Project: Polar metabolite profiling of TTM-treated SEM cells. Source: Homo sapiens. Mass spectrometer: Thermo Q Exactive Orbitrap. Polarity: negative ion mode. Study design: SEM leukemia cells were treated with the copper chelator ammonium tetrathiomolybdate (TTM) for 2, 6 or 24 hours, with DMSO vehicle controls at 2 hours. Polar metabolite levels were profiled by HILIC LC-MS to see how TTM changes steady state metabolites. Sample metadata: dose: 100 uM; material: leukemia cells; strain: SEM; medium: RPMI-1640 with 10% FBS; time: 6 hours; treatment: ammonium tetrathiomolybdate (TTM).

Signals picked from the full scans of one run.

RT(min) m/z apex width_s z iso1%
4.27 379.006 3.2e6 11 - -
4.27 230.994 3.1e6 15 - -
4.27 218.989 2.7e6 9 - -
4.31 170.991 3.0e6 9 - -
4.31 156.996 2.1e6 9 - -
4.33 207.982 3.5e6 54 - -
4.33 394.755 3.2e6 16 - -
4.33 422.995 2.7e6 9 - -
4.35 235.977 3.5e6 63 - -
4.35 156.001 3.0e6 7 - -
4.35 305.977 2.9e6 34 - -
4.39 91.731 2.0e6 53 - -
4.41 214.995 3.6e6 46 - -
4.43 306.970 3.7e6 16 - -
4.43 189.979 3.1e6 10 - -
4.46 233.976 3.1e6 38 - -
4.46 428.932 2.8e6 7 - -
4.46 78.905 2.7e6 77 - -
4.50 212.017 3.6e6 47 - -
4.50 140.990 3.6e6 18 - -
4.50 243.984 3.0e6 62 - -
4.54 188.983 3.4e6 75 - -
4.54 310.976 3.2e6 26 - -
4.54 154.003 3.2e6 8 - -
4.54 170.991 2.6e6 9 - -
4.56 259.970 3.7e6 14 - -
4.56 229.992 3.4e6 9 - -
4.56 168.045 3.2e6 55 - -
4.60 241.973 2.7e6 6 - -
4.62 88.106 3.3e6 62 - -
4.62 427.939 3.2e6 14 - -
4.64 261.989 2.9e6 21 - -
4.64 395.180 2.9e6 14 - -
4.66 154.993 3.6e6 40 - -
4.71 155.976 2.4e6 14 - -
4.75 88.105 3.5e6 77 - -
4.77 88.107 2.4e6 31 - -
4.79 257.951 2.5e6 15 - -
4.79 194.011 2.3e6 12 - -
4.81 228.007 3.1e6 75 - -
4.81 91.731 2.7e6 26 - -
4.83 394.755 3.1e6 17 - -
4.83 156.001 3.0e6 21 - -
4.83 395.172 3.0e6 26 - -
4.83 178.986 3.0e6 9 - -
4.85 305.977 2.2e6 13 - -
4.87 258.090 3.1e6 9 - -
4.87 230.994 3.0e6 29 - -
4.87 201.996 1.8e6 7 - -
4.89 259.970 3.6e6 14 - -
4.89 207.982 3.0e6 18 - -
4.89 394.907 2.9e6 10 - -
4.92 167.034 2.3e6 16 - -
4.94 189.979 3.2e6 8 - -
4.94 168.045 2.4e6 12 - -
4.94 123.008 1.7e6 28 - -
4.96 214.995 3.1e6 29 - -
4.96 126.986 2.7e6 16 - -
4.96 257.955 2.6e6 10 - -
4.98 205.974 2.4e6 6 - -
5.00 277.008 2.7e6 26 - -
5.00 199.990 1.8e6 14 - -
5.00 214.009 1.3e6 9 - -
5.02 199.022 3.5e6 9 - -
5.04 316.039 2.4e6 15 - -
5.06 217.020 3.1e6 13 - -
5.08 292.963 2.6e6 26 - -
5.08 80.965 2.6e6 23 - -
5.08 75.008 2.0e6 17 - -
5.08 277.989 1.9e6 14 - -
5.08 129.019 1.8e6 16 - -
5.08 196.040 1.8e6 10 - -
5.08 117.019 1.5e6 10 - -
5.08 180.992 1.1e6 16 - -
5.10 246.023 2.0e6 30 - -
5.10 157.123 1.4e6 29 - -
5.12 126.968 2.6e6 22 - -
5.12 229.992 1.4e6 9 - -
5.12 121.029 1.2e6 13 - -
5.13 338.957 3.5e6 21 - -
5.13 259.045 1.3e6 15 - -
5.15 197.982 1.2e6 12 - -
5.15 186.956 1.2e6 20 - -
5.15 185.964 1.1e6 9 - -
5.17 145.014 2.5e6 33 - -
5.17 394.907 1.7e6 10 - -
5.19 148.994 3.2e6 38 - -
5.19 429.935 1.8e6 20 - -
5.23 394.757 2.0e6 36 - -
5.23 255.232 1.7e6 41 - -
5.23 127.003 1.3e6 20 - -
5.23 233.976 1.1e6 13 - -
5.23 125.024 8.7e5 15 - -
5.25 105.019 1.5e6 37 - -
5.25 790.970 1.1e6 10 - -
5.25 142.963 9.8e5 14 - -
5.25 154.981 8.8e5 15 - -
5.27 566.976 1.2e6 24 - -
5.27 260.969 1.1e6 15 - -
5.29 134.007 1.6e6 6 - -
5.31 171.004 3.5e6 17 - -
5.31 307.003 2.3e6 18 - -
5.31 306.961 1.5e6 14 - -
5.31 382.947 9.9e5 5 - -
5.33 416.946 2.5e6 94 - -
5.33 166.054 2.0e6 30 - -
5.33 306.970 1.9e6 15 - -
5.33 173.006 1.1e6 21 - -
5.38 139.023 1.3e6 12 - -
5.38 228.996 1.3e6 12 - -
5.40 188.983 1.0e6 23 - -
5.42 138.988 2.3e6 20 - -
5.42 124.986 1.3e6 25 - -
5.42 205.973 1.1e6 29 - -
5.42 82.996 9.0e5 17 - -
5.44 100.040 9.2e5 12 - -
5.46 197.982 1.2e6 14 - -
5.48 154.996 2.2e6 18 - -
5.48 270.061 1.5e6 23 - -
5.48 293.175 1.2e6 39 - -
5.48 246.984 7.8e5 24 - -
5.50 235.977 9.8e5 12 - -
5.50 213.981 9.2e5 38 - -
5.52 494.889 2.0e6 30 - -
5.52 228.007 1.2e6 29 - -
5.52 116.035 9.9e5 8 - -
5.52 117.019 9.4e5 32 - -
5.52 226.008 9.4e5 9 - -
5.52 273.998 8.3e5 5 - -
5.54 148.994 2.4e6 13 - -
5.54 306.970 2.3e6 22 - -
5.54 149.045 1.4e6 20 - -
5.56 307.003 2.0e6 35 - -
5.56 174.001 1.6e6 10 - -
5.56 73.029 1.4e6 13 - -
5.56 112.986 1.2e6 25 - -
5.56 125.024 1.2e6 18 - -
5.56 277.008 1.2e6 14 - -
5.58 625.949 2.0e6 68 - -
5.58 198.985 8.6e5 9 - -
5.60 98.024 2.3e6 41 - -
5.60 261.989 1.0e6 17 - -
5.60 134.007 8.4e5 12 - -
5.60 131.035 7.8e5 9 - -
5.61 316.040 1.3e6 32 - -
5.61 155.976 9.4e5 23 - -
5.61 127.003 8.1e5 5 - -
5.61 378.970 8.0e5 8 - -
5.63 153.992 2.7e6 18 - -
5.63 172.022 1.6e6 25 - -
5.63 76.748 5.5e5 9 - -
5.65 257.999 1.8e6 8 - -
5.67 229.082 1.0e6 10 - -
5.67 168.045 1.0e6 15 - -
5.67 177.979 9.0e5 21 - -
5.67 185.964 7.9e5 29 - -
5.69 98.993 6.6e5 20 - -
5.71 232.985 7.1e5 8 - -
5.73 458.908 3.2e6 18 - -
5.73 154.984 2.5e6 29 - -
5.73 321.063 2.1e6 32 - -
5.73 395.169 1.2e6 8 - -
5.73 122.024 5.7e5 17 - -
5.75 156.996 9.9e5 16 - -
5.75 186.956 8.1e5 17 - -
5.77 170.991 6.4e5 21 - -
5.79 219.175 7.4e5 9 - -
5.83 87.008 6.7e5 14 - -
5.84 177.040 1.2e6 38 - -
5.84 71.014 6.6e5 17 - -
5.86 394.914 1.6e6 7 - -
5.86 131.035 5.2e5 6 - -
5.88 822.910 3.0e6 38 - -
5.90 154.057 1.1e6 18 - -
5.90 203.082 8.4e5 22 - -
5.90 301.056 7.2e5 10 - -
5.90 129.092 5.5e5 12 - -
5.92 159.029 1.5e6 31 - -
5.92 127.003 8.3e5 5 - -
5.94 217.020 9.1e5 32 - -
5.94 273.005 7.9e5 9 - -
5.94 244.007 6.3e5 10 - -
5.94 141.019 6.3e5 14 - -
5.94 108.003 4.7e5 13 - -
5.96 395.994 1.9e6 13 - -
5.96 395.940 1.8e6 8 - -
5.98 153.992 2.3e6 17 - -
5.98 277.989 1.9e6 13 - -
5.98 791.014 1.7e6 62 - -
5.98 154.003 1.0e6 14 - -
5.98 243.989 8.4e5 14 - -
5.98 232.985 6.8e5 7 - -
5.98 257.959 6.2e5 15 - -
6.00 154.014 1.9e6 56 - -
6.00 261.973 7.4e5 17 - -
6.02 395.007 2.9e6 47 - -
6.02 201.088 1.8e6 16 - -
6.02 101.060 6.3e5 16 - -
6.02 134.007 6.0e5 5 - -
6.04 394.757 1.8e6 35 - -
6.04 152.992 7.8e5 6 - -
6.06 98.993 6.3e5 16 - -
6.09 319.003 6.8e5 7 - -
6.09 88.107 6.4e5 24 - -
6.11 399.960 1.0e6 13 - -
6.11 152.984 7.5e5 29 - -
6.13 394.907 1.1e6 10 - -
6.13 353.973 9.1e5 23 - -
6.13 139.985 8.0e5 28 - -
6.13 126.986 6.7e5 16 - -
6.15 153.991 1.6e6 17 - -
6.15 472.942 5.4e5 20 - -
6.17 154.993 8.3e5 18 - -
6.17 124.986 4.7e5 8 - -
6.17 88.217 4.3e5 14 - -
6.19 75.009 2.8e6 16 - -
6.19 169.988 9.1e5 20 - -
6.19 94.996 5.1e5 9 - -
6.21 394.750 1.2e6 22 - -
6.21 283.263 8.5e5 14 - -
6.21 169.996 7.8e5 12 - -
6.21 214.986 7.0e5 12 - -
6.23 157.061 1.7e6 16 - -
6.23 310.977 7.6e5 9 - -
6.25 395.940 2.4e6 9 - -
6.25 394.915 1.7e6 8 - -
6.25 153.999 1.6e6 9 - -
6.25 139.051 1.6e6 14 - -
6.25 828.894 1.0e6 17 - -
6.25 201.001 8.6e5 24 - -
6.25 229.015 5.4e5 8 - -
6.25 108.003 5.3e5 18 - -
6.27 814.919 1.4e6 45 - -
6.27 154.981 5.0e5 21 - -
6.27 98.993 4.6e5 15 - -
6.29 129.092 7.4e5 38 - -
6.31 395.180 1.1e6 8 - -
6.31 156.995 3.5e5 14 - -
6.32 307.002 1.1e6 8 - -
6.32 306.970 9.0e5 7 - -
6.34 154.057 5.4e5 9 - -
6.38 154.003 5.5e5 13 - -
6.38 156.001 4.8e5 24 - -
6.40 689.026 1.5e6 27 - -
6.40 277.008 6.9e5 16 - -
6.40 246.022 5.8e5 8 - -
6.40 171.004 4.3e5 16 - -
6.40 172.957 3.7e5 10 - -
6.42 395.170 7.2e5 12 - -
6.42 834.901 7.0e5 13 - -
6.42 319.003 5.5e5 19 - -
6.42 378.970 5.1e5 29 - -
6.42 426.953 4.6e5 24 - -
6.42 240.062 4.6e5 8 - -
6.42 201.981 4.3e5 50 - -
6.44 101.061 8.6e5 51 - -
6.44 217.020 8.6e5 13 - -
6.44 369.013 6.5e5 10 - -
6.44 761.968 6.0e5 19 - -
6.44 199.170 5.0e5 6 - -
6.44 166.051 4.2e5 36 - -
6.46 568.981 2.1e6 16 1 28
6.46 115.076 1.4e6 66 - -
6.46 659.013 1.2e6 8 - -
6.48 537.008 1.8e6 14 1 28
6.48 334.046 1.6e6 12 - -
6.48 403.088 7.8e5 22 - -
6.48 270.041 4.2e5 14 - -
6.48 224.056 4.0e5 24 - -
6.48 394.892 4.0e5 13 - -
6.48 146.024 3.5e5 10 - -
6.50 345.026 5.9e5 10 - -
6.50 126.986 3.2e5 7 - -
6.52 435.058 3.2e6 14 - -
6.52 434.062 1.0e6 14 - -
6.52 333.046 7.6e5 21 - -
6.52 260.986 5.1e5 12 - -
6.54 327.056 8.7e5 10 - -
6.54 175.061 5.7e5 13 - -
6.54 255.062 5.2e5 21 - -
6.54 212.056 4.9e5 51 - -
6.54 337.041 3.9e5 12 - -
6.54 270.101 3.9e5 16 - -
6.54 196.025 3.4e5 9 - -
6.54 401.072 2.8e5 17 - -
6.54 245.981 2.6e5 5 - -
6.56 121.029 2.4e6 50 - -
6.56 155.009 1.6e6 19 - -
6.56 143.107 1.2e6 28 - -
6.56 507.079 6.3e5 19 - -
6.58 228.051 1.1e6 22 - -
6.58 203.056 6.9e5 37 - -
6.58 176.056 6.5e5 20 - -
6.58 185.045 4.7e5 45 - -
6.58 83.014 4.6e5 16 - -
6.58 285.061 4.2e5 13 - -
6.58 283.045 4.1e5 39 - -
6.58 109.040 3.9e5 10 - -
6.58 123.014 3.7e5 7 - -
6.58 137.104 3.4e5 12 - -
6.58 96.009 3.2e5 5 - -
6.59 120.999 2.5e6 13 - -
6.59 215.056 2.3e6 12 - -
6.59 139.999 2.0e6 13 - -
6.59 379.068 1.5e6 14 - -
6.59 320.066 1.1e6 10 - -
6.59 290.056 1.1e6 12 - -
6.59 150.002 9.8e5 16 - -
6.59 138.002 9.7e5 69 - -
6.59 87.045 8.1e5 35 - -
6.59 197.030 7.5e5 9 - -
6.59 364.056 7.4e5 9 - -
6.59 232.046 6.9e5 15 - -
6.59 378.072 6.8e5 6 - -
6.59 122.007 5.0e5 10 - -
6.59 276.072 4.8e5 55 - -
6.59 345.046 4.6e5 17 - -
6.59 127.040 4.5e5 44 - -
6.59 192.023 4.2e5 12 - -
6.59 109.029 4.2e5 17 - -
6.59 271.064 3.9e5 8 - -
6.59 378.084 3.3e5 13 - -
6.59 91.249 3.2e5 8 - -
6.59 421.062 2.7e5 12 - -
6.61 301.056 3.2e6 20 1 16
6.61 230.010 3.2e6 14 1 15
6.61 465.068 2.7e6 8 - -
6.61 124.988 2.4e6 10 - -
6.61 219.050 2.4e6 16 - -
6.61 329.051 2.2e6 13 - -
6.61 108.045 2.1e6 10 - -
6.61 391.069 1.9e6 10 - -
6.61 171.030 1.7e6 16 - -
6.61 303.071 1.7e6 16 - -
6.61 273.061 1.6e6 14 - -
6.61 313.056 1.5e6 17 - -
6.61 261.042 1.4e6 9 - -
6.61 245.030 1.4e6 13 - -
6.61 395.062 1.4e6 7 - -
6.61 361.077 1.3e6 19 - -
6.61 271.045 1.2e6 23 - -
6.61 333.082 1.1e6 15 - -
6.61 347.061 1.1e6 17 - -
6.61 463.088 1.1e6 13 - -
6.61 367.051 1.0e6 7 - -
6.61 433.079 9.2e5 15 - -
6.61 306.054 8.0e5 23 - -
6.61 305.068 7.8e5 10 - -
6.61 246.066 7.6e5 6 - -
6.61 234.061 7.5e5 14 - -
6.61 206.066 6.5e5 27 - -
6.61 85.029 6.4e5 23 - -
6.61 243.050 6.4e5 46 - -
6.61 141.030 6.2e5 12 - -
6.61 316.067 6.2e5 21 - -
6.61 173.003 6.2e5 6 - -
6.61 782.947 6.2e5 13 - -
6.61 405.067 6.0e5 22 - -
6.61 436.061 5.9e5 10 - -
6.61 116.035 5.8e5 59 - -
6.61 393.084 5.4e5 27 - -
6.61 390.073 5.3e5 9 - -
6.61 451.089 5.3e5 19 - -
6.61 419.083 5.2e5 44 - -
6.61 373.078 5.2e5 38 - -
6.61 403.068 5.1e5 17 - -
6.61 240.051 5.0e5 28 - -
6.61 279.072 4.9e5 15 - -
6.61 537.089 4.7e5 8 - -
6.61 495.078 4.7e5 12 - -
6.61 345.063 4.4e5 7 - -
6.61 114.019 3.9e5 39 - -
6.61 136.040 3.8e5 50 - -
6.61 341.050 3.7e5 9 - -
6.61 131.009 3.6e5 15 - -
6.61 493.100 3.5e5 24 - -
6.61 282.061 3.3e5 14 - -
6.61 239.019 3.3e5 5 - -
6.61 285.025 3.0e5 15 - -
6.61 435.094 2.5e5 6 - -
6.63 123.998 3.3e6 19 - -
6.63 165.996 1.9e6 15 1 11
6.63 291.035 1.6e6 16 - -
6.63 259.045 1.5e6 20 - -
6.63 241.020 1.5e6 13 - -
6.63 167.004 9.5e5 12 - -
6.63 73.029 7.1e5 14 - -
6.63 166.014 6.5e5 53 - -
6.63 439.035 6.3e5 13 - -
6.63 449.074 5.7e5 10 - -
6.63 315.072 5.6e5 21 - -
6.63 363.074 4.9e5 30 - -
6.63 277.073 4.6e5 10 - -
6.63 220.082 4.2e5 9 - -
6.63 481.099 3.9e5 27 - -
6.63 491.084 3.8e5 8 - -
6.63 405.084 3.7e5 15 - -
6.63 311.040 3.7e5 8 - -
6.63 332.062 3.7e5 44 - -
6.63 214.072 2.7e5 8 - -
